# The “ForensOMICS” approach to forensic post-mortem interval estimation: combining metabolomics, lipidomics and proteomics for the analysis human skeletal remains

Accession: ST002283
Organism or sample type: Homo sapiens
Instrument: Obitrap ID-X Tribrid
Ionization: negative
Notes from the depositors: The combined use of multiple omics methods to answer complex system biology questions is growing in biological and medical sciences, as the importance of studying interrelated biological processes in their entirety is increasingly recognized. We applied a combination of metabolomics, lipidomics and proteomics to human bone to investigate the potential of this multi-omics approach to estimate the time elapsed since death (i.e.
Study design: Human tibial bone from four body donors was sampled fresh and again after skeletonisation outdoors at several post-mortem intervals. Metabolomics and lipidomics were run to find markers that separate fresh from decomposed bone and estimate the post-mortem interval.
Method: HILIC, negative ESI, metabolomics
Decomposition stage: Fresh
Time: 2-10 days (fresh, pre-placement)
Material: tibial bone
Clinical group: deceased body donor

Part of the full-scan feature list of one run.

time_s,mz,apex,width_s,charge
388,831.524,7.7e4,7,-
388,1014.497,6.2e4,11,-
388,439.352,6.0e4,13,1
388,850.609,5.1e4,23,-
388,886.548,4.4e4,6,-
388,808.522,3.8e4,10,-
388,933.663,2.9e4,20,-
388,765.576,1.2e5,7,1
388,832.538,1.0e5,9,-
388,833.611,9.6e4,9,1
388,669.456,4.8e4,6,-
388,1079.837,4.8e4,8,1
388,1029.719,4.0e4,10,-
388,653.460,3.7e4,5,-
389,867.514,1.0e5,9,1
389,895.493,4.8e4,6,1
389,786.575,3.9e4,5,-
389,788.576,3.0e4,5,-
389,919.707,3.0e4,13,-
389,600.373,7.7e4,51,-
389,977.688,7.3e4,24,-
389,747.295,5.7e4,4,2
389,929.529,3.7e4,9,-
389,741.540,3.5e4,9,-
389,1027.701,3.4e4,15,-
390,885.543,1.3e5,9,-
390,807.521,9.0e4,10,-
390,861.542,8.4e4,8,1
390,889.493,6.0e4,11,1
390,653.497,5.2e4,6,1
390,833.544,4.8e4,5,-
390,899.510,3.4e4,9,-
391,753.385,1.2e5,5,-
391,741.810,1.2e5,5,-
391,859.627,7.0e4,9,-
391,601.377,5.0e4,12,-
391,900.524,5.5e4,10,1
392,873.508,1.1e5,10,-
392,941.496,5.0e4,11,-
392,952.527,1.5e5,11,-
392,617.353,1.3e5,132,-
392,823.590,5.6e4,26,-
392,1009.482,4.1e4,5,-
392,967.499,3.3e4,4,1
393,717.529,1.5e5,6,1
393,1019.511,1.3e5,11,-
393,776.542,1.2e5,8,1
393,660.399,1.2e5,95,-
393,826.557,1.1e5,6,1
393,535.384,5.7e4,33,-
393,723.538,5.1e4,12,-
393,885.603,4.7e4,6,-
393,1149.468,4.0e4,5,1
393,1082.484,3.2e4,6,-
394,760.555,8.3e4,5,1
394,1087.499,6.4e4,7,1
394,757.559,4.3e4,6,1
396,682.532,6.8e4,9,-
396,886.606,3.2e4,13,-
396,577.445,1.1e5,6,1
396,999.727,9.8e4,24,1
396,909.553,7.0e4,7,1
396,1026.748,6.7e4,13,-
396,984.737,6.2e4,15,-
396,724.607,5.8e4,8,-
396,713.554,3.9e4,6,-
396,977.540,3.9e4,6,1
396,671.500,3.8e4,5,-
396,451.377,3.2e4,4,-
396,446.261,3.0e4,17,-
397,852.573,3.7e4,5,-
398,1025.744,9.8e4,16,-
398,983.734,9.3e4,14,-
398,831.632,5.5e4,6,1
398,655.361,3.3e4,16,-
398,815.600,3.2e4,5,-
399,623.450,8.3e4,5,1
400,873.666,4.3e4,4,1
400,709.362,3.4e4,3,-
400,781.579,8.4e4,6,1
400,702.542,6.0e4,7,-
402,653.461,5.1e4,9,1
402,775.949,4.4e4,4,2
402,1011.759,3.8e4,9,-
402,608.319,3.0e4,35,-
402,560.347,7.3e4,35,-
402,767.601,4.6e4,10,-
402,703.545,3.2e4,7,-
403,466.301,6.6e4,34,-
403,412.121,5.5e4,18,-
403,730.328,4.8e4,13,-
403,605.334,3.8e4,34,-
404,807.596,8.4e4,8,1
404,436.875,5.8e4,12,-
404,734.563,9.1e4,14,1
404,938.531,5.3e4,5,1
404,821.612,3.8e4,9,-
404,973.695,3.3e4,14,-
404,1006.518,3.2e4,5,-
404,706.596,3.1e4,18,1
404,792.528,3.1e4,6,-
405,908.629,5.5e4,5,1
405,834.615,5.0e4,6,-
406,998.715,7.0e4,16,-
406,682.532,5.8e4,5,-
406,666.459,5.3e4,4,-
406,725.603,4.2e4,6,-
406,567.454,3.2e4,5,-
406,452.860,3.0e4,14,-
407,698.583,7.1e4,7,1
407,620.454,4.9e4,5,-
407,588.397,3.9e4,5,1
407,968.744,3.8e4,15,-
407,1053.926,3.7e4,4,1
407,779.601,1.4e5,8,1
407,598.503,8.0e4,6,1
407,370.159,3.2e4,121,-
407,720.543,3.2e4,6,-
407,799.597,3.0e4,13,-
408,708.612,1.4e5,7,1
408,726.384,8.2e4,35,-
408,508.471,6.6e4,5,-
408,488.322,4.6e4,25,-
408,860.631,3.9e4,6,-
408,728.557,3.3e4,6,-
408,640.837,3.1e4,14,-
409,847.627,4.5e4,11,1
409,896.560,3.8e4,8,1
409,824.630,3.6e4,48,-
409,584.487,4.0e4,7,-
410,812.547,8.7e4,7,1
410,837.640,8.4e4,9,1
410,959.678,6.8e4,14,-
410,950.694,4.6e4,13,-
410,1016.514,3.9e4,5,-
410,795.625,3.2e4,10,-
410,734.531,9.8e4,5,1
410,823.626,6.2e4,37,-
410,1089.515,4.7e4,7,1
410,583.213,3.8e4,5,-
410,616.513,3.2e4,5,-
410,834.554,3.1e4,5,-
411,879.536,1.3e5,6,1
411,809.612,1.1e5,7,1
411,801.543,1.0e5,6,-
411,1021.527,1.0e5,6,1
411,766.571,8.3e4,5,1
411,807.537,7.3e4,6,1
411,875.524,6.3e4,7,1
411,653.461,6.3e4,5,1
411,771.575,5.9e4,5,1
411,452.311,4.9e4,42,-
411,869.531,3.8e4,6,-
411,1011.498,3.1e4,5,-
411,755.413,3.1e4,4,-
412,953.539,1.5e5,7,1
412,739.550,1.5e5,5,1
412,689.554,1.2e5,5,1
412,947.523,9.5e4,5,1
412,993.755,8.5e4,16,1
412,873.605,7.7e4,5,-
412,1015.510,7.3e4,5,-
412,967.739,6.7e4,14,-
412,863.561,4.5e4,8,1
412,943.511,4.3e4,5,1
412,850.646,4.3e4,23,-
412,1030.722,3.3e4,19,-
412,624.519,5.8e4,5,-
412,1083.497,4.4e4,7,1
412,941.705,3.6e4,13,1
412,777.549,3.0e4,5,-
413,863.657,6.7e4,7,-
413,646.470,4.9e4,5,1
413,911.620,3.5e4,10,-
413,1151.485,3.1e4,4,-
413,614.413,3.0e4,6,-
414,616.411,3.8e4,6,-
414,1047.768,3.1e4,13,1
414,534.487,6.8e4,5,1
414,674.501,5.7e4,5,1
414,633.341,5.4e4,36,1
414,899.620,3.7e4,6,1
414,593.469,3.0e4,5,-
415,439.282,6.5e4,33,-
415,692.475,3.4e4,6,-
416,563.429,8.4e4,5,1
417,639.446,5.4e4,5,1
417,684.337,5.1e4,36,-
417,1141.225,5.0e4,5,1
417,1140.226,4.3e4,5,-
417,1094.236,3.5e4,4,-
417,561.345,3.1e4,17,-
417,1042.238,1.4e5,5,1
417,1017.219,1.4e5,5,1
417,1015.220,1.1e5,5,1
417,764.540,3.4e4,5,-
418,862.646,7.3e4,8,-
418,1093.235,3.1e4,5,-
419,1139.226,4.1e4,6,-
419,1095.234,3.5e4,4,-
419,965.540,9.2e4,6,1
419,813.544,4.9e4,5,1
419,1095.497,2.9e4,5,-
420,891.536,7.5e4,6,1
420,701.553,6.6e4,6,-
420,1033.527,5.1e4,5,1
420,810.563,3.3e4,5,-
420,1101.514,3.2e4,6,-
420,986.697,1.0e5,22,-
420,751.550,8.1e4,5,1
420,959.522,5.4e4,6,1
420,819.537,4.9e4,5,1
420,783.574,4.8e4,6,1
420,1027.510,4.7e4,4,1
420,484.328,3.8e4,33,-
420,887.524,3.3e4,5,1
421,720.408,4.6e4,33,-
422,781.615,7.0e4,6,-
423,789.586,4.7e4,7,1
423,421.278,4.1e4,36,-
423,919.705,3.0e4,21,-
423,483.326,9.2e4,36,-
423,780.605,8.1e4,7,-
423,727.387,4.5e4,35,1
424,775.594,1.0e5,8,1
424,517.298,5.7e4,35,-
425,779.601,1.4e5,7,-
425,667.513,1.1e5,6,1
425,772.374,1.0e5,4,1
425,838.645,4.4e4,7,-
425,853.579,3.1e4,10,-
425,844.412,3.1e4,13,-
425,637.322,3.2e4,7,-
425,1013.716,2.9e4,4,-
426,676.391,4.8e4,21,-
426,681.530,3.5e4,6,-
427,596.479,1.4e5,5,-
427,573.482,1.1e5,5,1
427,623.498,1.0e5,4,1
427,837.641,9.6e4,7,-
427,442.892,6.8e4,34,-
427,431.191,5.5e4,9,-
427,829.617,4.1e4,8,1
427,862.606,3.9e4,5,-
427,646.854,3.0e4,19,-
428,863.657,1.5e5,6,1
428,967.686,1.0e5,7,1
428,836.628,9.2e4,6,-
428,849.643,7.3e4,9,-
428,873.604,7.1e4,6,1
428,1096.696,5.3e4,5,-
428,718.853,4.6e4,24,-
428,852.624,4.6e4,11,-
428,777.588,4.5e4,10,1
428,904.614,4.1e4,8,1
428,656.883,3.9e4,16,-
428,404.289,3.8e4,20,-
428,1009.694,3.7e4,11,1
428,451.269,3.6e4,7,-
428,472.238,3.4e4,9,-
428,730.545,3.0e4,8,-
428,447.217,2.9e4,7,-
428,582.878,1.5e5,25,-
428,788.542,1.4e5,8,1
428,405.302,1.4e5,10,-
428,520.908,1.4e5,24,-
428,576.861,9.7e4,24,-
428,1010.752,9.4e4,6,-
428,477.268,8.1e4,7,-
428,531.348,7.8e4,6,-
428,1029.727,6.4e4,6,1
428,689.511,6.0e4,5,1
428,745.560,5.8e4,4,-
428,803.600,5.6e4,9,1
428,362.939,5.5e4,12,-
428,867.651,5.5e4,5,-
428,411.268,5.1e4,10,-
428,526.866,4.8e4,6,-
428,956.695,4.6e4,6,-
428,932.688,4.3e4,9,-
428,868.612,4.0e4,6,-
428,883.645,4.0e4,5,1
428,1047.721,3.8e4,3,-
428,1043.695,3.6e4,7,1
428,656.822,3.5e4,8,-
428,520.849,3.5e4,13,-
428,582.818,3.4e4,10,-
428,359.261,3.0e4,14,-
429,421.297,1.5e5,8,1
429,999.722,1.4e5,6,1
429,949.691,1.4e5,8,1
429,997.707,1.3e5,6,1
429,909.661,1.1e5,5,1
429,977.683,8.8e4,5,-
429,993.754,8.7e4,6,-
429,1011.708,8.6e4,8,1
429,380.271,8.4e4,7,-
429,947.678,6.6e4,6,1
429,384.873,5.6e4,6,-
429,853.634,4.9e4,6,-
429,842.597,4.5e4,7,-
429,452.860,4.5e4,8,-
429,761.516,4.4e4,5,-
429,943.682,4.3e4,15,1
429,1019.696,4.1e4,5,1
429,1058.754,4.0e4,4,-
429,941.705,4.0e4,9,-
429,571.334,3.8e4,10,-
429,458.877,3.6e4,7,-
429,598.391,3.6e4,4,-
429,1028.702,3.5e4,5,-
429,887.660,3.4e4,9,1
429,1015.742,3.3e4,7,-
429,511.324,3.3e4,5,-
429,915.689,3.1e4,10,-
429,913.678,3.1e4,5,-
429,802.586,2.9e4,7,-
429,699.539,1.5e5,5,1
429,1023.728,1.4e5,5,1
429,1039.760,1.3e5,6,1
429,973.695,1.1e5,7,1
429,993.702,1.0e5,8,-
429,1021.712,1.0e5,6,1
429,851.621,7.3e4,25,-
429,1031.734,7.2e4,5,1
429,899.622,6.2e4,5,1
429,825.607,4.8e4,23,1
429,865.636,4.6e4,5,1
429,881.628,3.3e4,6,1
429,523.236,3.1e4,7,-
429,397.087,3.1e4,12,-
429,1027.698,3.1e4,7,-
430,440.887,1.3e5,8,-
430,681.505,1.2e5,7,1
430,995.699,1.1e5,7,1
430,588.895,1.1e5,9,-
430,887.619,1.1e5,6,1
430,508.874,1.1e5,22,-
430,746.573,8.9e4,6,-
430,959.674,8.1e4,6,1
430,705.529,7.5e4,5,1
430,561.302,6.3e4,10,1
430,893.668,6.2e4,8,1
430,933.699,5.5e4,8,1
430,931.685,5.0e4,8,-
430,572.850,4.7e4,34,-
430,390.890,4.5e4,11,-
430,736.548,4.3e4,2,-
430,859.584,4.2e4,7,-
430,695.500,4.1e4,5,-
430,716.529,4.0e4,7,-
430,505.349,4.0e4,6,-
430,375.256,3.8e4,7,-
430,1045.709,3.5e4,6,-
430,866.594,3.2e4,8,-
430,471.280,3.2e4,10,-
431,925.651,1.5e5,5,1
431,978.686,1.4e5,7,-
431,626.534,1.1e5,5,1
431,417.285,1.0e5,8,-
431,370.242,9.9e4,7,-
431,957.701,9.3e4,7,1
431,644.849,7.4e4,26,-
431,955.691,7.1e4,6,-
431,708.524,6.8e4,8,-
431,527.288,6.5e4,17,-
431,445.219,6.5e4,8,-
431,616.505,6.3e4,5,-
431,1055.746,6.1e4,7,1
431,878.597,5.8e4,5,1
431,377.248,5.3e4,7,-
431,911.672,5.1e4,7,-
431,1082.769,4.6e4,5,-
431,801.547,4.4e4,3,1
431,588.836,4.2e4,8,-
431,907.645,3.8e4,8,1
431,812.580,3.7e4,6,-
431,643.524,3.6e4,5,-
431,396.889,3.6e4,12,-
431,891.652,3.5e4,24,-
431,409.243,3.5e4,5,-
431,718.363,3.1e4,9,-
431,871.658,2.9e4,15,-
431,861.643,1.5e5,8,-
431,590.490,7.1e4,3,1
431,534.282,7.1e4,9,1
431,578.866,4.7e4,17,-
431,712.836,4.4e4,15,-
431,1017.721,4.3e4,5,-
431,406.305,3.7e4,15,-
431,1001.681,3.2e4,6,-
431,985.739,2.9e4,5,-
432,600.518,1.1e5,5,1
432,617.509,6.0e4,5,-
432,722.513,5.1e4,6,-
432,570.337,9.2e4,14,-
432,650.866,9.2e4,19,-
432,994.703,7.6e4,10,-
432,786.562,6.8e4,6,1
432,977.721,6.7e4,8,-
